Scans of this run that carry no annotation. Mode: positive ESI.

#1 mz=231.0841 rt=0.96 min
over 30%: 231.0842
up to 5%: 81.0702 / 83.0495 / 84.0447 / 85.0284 / 86.0603 / 86.0967 / 93.0702 / 95.0493 / 97.0650 / 99.0443 / 107.0494 / 111.0439 / 112.0758 / 125.0602 / 126.0552 / 127.0325 / 128.0709 / 130.0866 / 144.1023 / 153.0548 / 154.0503 / 186.0751 / 199.0580 / 203.1393 / 213.0677 / 213.1019 / 213.1255

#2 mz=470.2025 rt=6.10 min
over 30%: 81.0337 / 107.0856 / 109.0648 / 141.0547 / 184.0735 / 311.1278 / 311.1642 / 315.1223 / 329.1386 / 343.1542 / 357.1336 / 357.1705 / 361.1653 / 371.1489 / 371.1862 / 375.1439 / 375.1823 / 389.1587 / 389.1976 / 399.1834 / 403.1326 / 407.1673 / 417.1519 / 417.2001 / 421.1414 / 435.1563 / 435.2086 / 453.1684

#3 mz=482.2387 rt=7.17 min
over 30%: 81.0700 / 93.0701 / 95.0494 / 95.0856 / 107.0855 / 109.0651 / 119.0856 / 121.0651 / 121.1015 / 123.0806 / 133.1012 / 135.0804 / 145.1012 / 147.0807 / 149.0965 / 161.0965 / 175.0761 / 177.0916 / 215.1075 / 369.1699 / 387.1829 / 401.1989 / 415.1761 / 419.2145 / 429.1866 / 433.1932 / 447.2027 / 465.2170

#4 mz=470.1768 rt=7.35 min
over 30%: 81.0702 / 93.0702 / 95.0492 / 95.0858 / 107.0857 / 109.0650 / 109.1011 / 119.0857 / 121.1013 / 133.1013 / 135.0805 / 149.0960 / 161.0963 / 193.1590 / 196.1338 / 292.8810 / 329.1753 / 343.1543 / 357.1695 / 361.1651 / 375.1813 / 385.1634 / 389.1974 / 403.1773 / 417.1891 / 421.1938 / 435.2054 / 452.1660

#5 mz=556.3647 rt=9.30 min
over 30%: 101.0599 / 556.3642
5 to 30%: 79.0545 / 81.0701 / 93.0699 / 95.0494 / 95.0857 / 97.0652 / 105.0701 / 107.0856 / 109.0650 / 109.1015 / 119.0857 / 121.0648 / 121.1012 / 123.0807 / 131.0859 / 133.1013 / 135.0807 / 137.0963 / 145.1015 / 149.0961 / 157.1015 / 159.0801 / 159.1165 / 163.1121 / 181.1222 / 191.1071

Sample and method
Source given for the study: Ocean Environmental Samples
Mass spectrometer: Q Exactive
Sample: method: Q Exactive LC-MS
Title: 220420 PlumesBlooms EnvMetabOrbi
MassIVE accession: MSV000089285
